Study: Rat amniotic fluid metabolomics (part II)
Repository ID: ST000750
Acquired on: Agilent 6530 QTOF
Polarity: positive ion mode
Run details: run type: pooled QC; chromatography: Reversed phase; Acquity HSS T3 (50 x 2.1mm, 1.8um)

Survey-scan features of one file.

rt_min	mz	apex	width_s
28.04	147.953	3.1e3	11
28.05	939.747	2.4e3	40
28.08	144.978	3.8e3	15
28.09	938.751	5.0e3	39
28.09	821.664	4.3e3	32
28.09	413.269	2.6e3	101
28.09	305.018	2.3e3	8
28.09	170.995	2.1e3	8
28.11	360.324	3.7e3	67
28.12	923.714	2.5e3	5
28.13	935.735	2.7e3	82
28.13	855.743	2.2e3	44
28.13	645.544	1.1e4	8
28.15	822.668	2.5e3	24
28.16	672.629	2.9e3	8
28.17	695.561	3.0e3	9
28.18	157.084	2.2e3	64
28.18	658.610	3.2e3	3
28.19	158.996	3.0e3	58
28.20	295.192	2.9e3	9
28.20	927.736	2.1e3	57
28.21	658.614	3.3e3	8
28.21	117.957	2.6e3	39
28.21	112.006	2.5e3	33
28.22	309.208	2.6e3	18
28.22	270.936	2.3e3	23
28.23	146.957	2.3e3	19
28.23	945.748	3.8e3	65
28.23	336.222	2.8e3	92
28.23	323.227	2.1e3	13
28.24	305.019	2.4e3	4
28.28	185.111	4.5e3	46
28.28	946.757	2.2e3	50
28.29	926.731	3.6e3	50
28.29	117.959	2.2e3	5
28.30	603.533	3.0e3	9
28.30	178.952	2.0e3	3
28.31	907.764	2.8e3	108
28.32	447.348	2.7e3	48
28.33	925.726	5.8e3	49
28.34	167.065	5.9e3	22
28.35	272.948	3.5e3	34
28.36	156.986	3.6e3	135
28.38	924.721	2.8e3	42
28.38	178.952	2.3e3	6
28.39	309.212	2.5e3	5
28.39	117.959	2.2e3	4
28.40	229.943	3.0e3	97
28.41	393.298	2.0e3	111
28.43	159.983	3.7e3	28
28.43	923.721	3.9e3	46
28.44	127.980	5.9e3	32
28.44	305.018	2.4e3	6
28.44	961.749	2.1e3	56
28.45	147.956	3.2e3	11
28.45	144.065	2.4e3	8
28.46	128.982	2.4e3	26
28.50	133.969	2.1e3	5
28.51	305.017	2.4e3	6
28.51	146.957	2.1e3	22
28.53	178.949	2.5e3	20
28.53	155.128	2.4e3	63
28.55	128.978	2.0e3	7
28.57	295.195	2.9e3	31
28.58	127.967	7.8e3	4
28.58	144.980	3.9e3	34
28.58	267.165	2.0e3	10
28.59	144.065	2.4e3	5
28.59	142.030	2.0e3	9
28.61	874.699	3.3e3	34
28.61	323.230	2.1e3	20
28.62	214.985	2.0e3	16
28.63	304.261	2.7e3	58
28.63	337.107	2.4e3	61
28.64	92.474	4.8e3	135
28.65	360.324	4.5e3	38
28.66	143.028	2.8e3	29
28.67	305.018	2.0e3	3
28.68	127.981	5.7e3	9
28.68	827.701	3.5e3	26
28.68	824.683	2.2e3	30
28.68	881.754	2.3e3	57
28.69	185.111	4.4e3	16
28.69	272.949	3.1e3	6
28.70	188.918	7.0e3	135
28.70	873.696	5.1e3	41
28.70	336.225	2.5e3	12
28.70	168.015	2.1e3	17
28.70	337.233	2.0e3	11
28.72	86.960	2.0e3	135
28.73	144.066	2.3e3	7
28.73	169.077	2.2e3	5
28.77	896.990	5.5e3	10
28.77	876.956	5.1e3	18
28.78	159.003	2.7e3	5
28.78	935.999	2.1e3	15
28.78	823.901	3.6e3	30
28.79	337.167	2.4e3	7
28.79	157.091	2.3e3	17
28.79	801.910	2.0e3	40
28.80	873.938	4.9e3	24
28.80	713.771	4.3e3	14
28.80	938.009	2.8e3	31
28.80	295.241	2.8e3	7
28.80	924.990	2.2e3	21
28.83	826.923	9.3e3	24
28.83	229.972	3.0e3	19
28.84	824.910	2.2e3	27
28.85	821.887	2.5e3	35
28.86	182.987	3.4e3	12
28.88	188.993	4.0e3	63
28.88	295.244	3.0e3	4
28.88	309.259	2.9e3	55
28.88	147.958	3.5e3	11
28.89	146.963	2.1e3	15
28.90	155.136	2.3e3	29
28.91	323.284	2.4e3	23
28.93	128.982	2.5e3	14
28.94	169.091	2.2e3	5
28.95	117.956	2.7e3	71
28.97	127.982	5.9e3	16
28.98	144.987	3.8e3	7
28.98	147.960	2.9e3	8
28.99	186.006	3.5e3	31
28.99	304.311	2.9e3	19
29.03	167.079	5.4e3	4
29.03	185.127	4.3e3	24
29.03	182.990	3.2e3	5
29.03	272.987	3.2e3	22
29.03	413.354	2.4e3	5
29.03	171.002	2.0e3	12
29.05	143.034	3.2e3	30
29.06	717.786	2.6e3	25
29.07	305.068	2.1e3	12
29.09	413.351	2.7e3	33
29.10	863.947	2.6e3	45
29.10	178.964	2.3e3	27
29.10	133.970	2.0e3	6
29.11	147.958	2.8e3	8
29.11	128.983	2.4e3	5
29.11	952.011	2.0e3	54
29.13	737.776	3.1e3	49
29.13	304.311	2.7e3	26
29.14	128.980	2.3e3	4
29.14	305.066	2.2e3	7
29.14	188.002	2.0e3	12
29.16	182.987	3.3e3	10
29.18	191.040	2.0e3	50
29.21	674.803	4.0e3	11
29.22	127.957	8.3e3	42
29.22	127.983	5.9e3	12
29.23	344.862	2.4e3	8
29.23	650.807	3.2e3	10
29.24	632.791	2.1e3	9
29.25	144.986	3.8e3	11
29.25	337.166	2.6e3	45
29.25	128.982	2.1e3	4
29.28	128.986	2.3e3	3
29.28	323.283	2.2e3	19
29.29	167.075	6.0e3	45
29.30	178.964	2.1e3	14
29.34	143.033	2.5e3	8
29.38	229.971	2.9e3	25
29.39	144.071	2.3e3	21
29.41	127.982	5.5e3	13
29.41	147.960	2.7e3	3
29.41	128.985	2.6e3	7
29.41	305.051	2.4e3	5
29.43	900.971	1.1e4	45
29.44	182.987	3.3e3	21
29.44	159.005	3.2e3	44
29.45	272.988	3.2e3	22
29.47	147.963	2.8e3	4
29.48	891.952	3.7e3	51
29.48	143.033	2.5e3	6
29.49	229.971	3.1e3	30
29.53	772.856	2.2e3	43
29.58	447.443	3.2e3	47
29.58	304.312	2.5e3	15
29.59	147.958	3.0e3	8
29.59	305.067	2.3e3	3
29.59	128.985	2.1e3	4
29.60	167.078	5.4e3	4
29.60	369.422	2.9e3	70
29.60	323.285	2.0e3	11
29.62	127.967	7.5e3	6
29.63	169.088	2.2e3	4
29.63	128.980	2.2e3	5
29.64	144.987	4.1e3	4
29.66	144.984	3.8e3	11
29.66	117.958	2.2e3	11
29.67	143.035	2.9e3	12
29.68	147.958	3.3e3	3
29.68	413.351	2.7e3	23
29.68	147.985	2.0e3	3
29.69	295.242	3.0e3	62
29.69	143.032	2.6e3	4
29.70	713.771	1.2e4	26
29.72	272.985	2.5e3	5
29.72	155.138	2.0e3	9
29.73	714.774	6.3e3	26
29.73	182.988	3.2e3	4
29.75	147.962	3.0e3	5
29.76	413.352	2.7e3	15
29.77	127.982	5.4e3	15
29.78	127.958	7.7e3	16
29.78	182.986	3.3e3	3
29.81	92.961	2.3e3	71
29.81	128.981	2.2e3	4
29.84	147.959	3.6e3	7
29.87	127.969	7.1e3	9
29.87	182.988	3.3e3	7
29.87	178.963	2.3e3	25
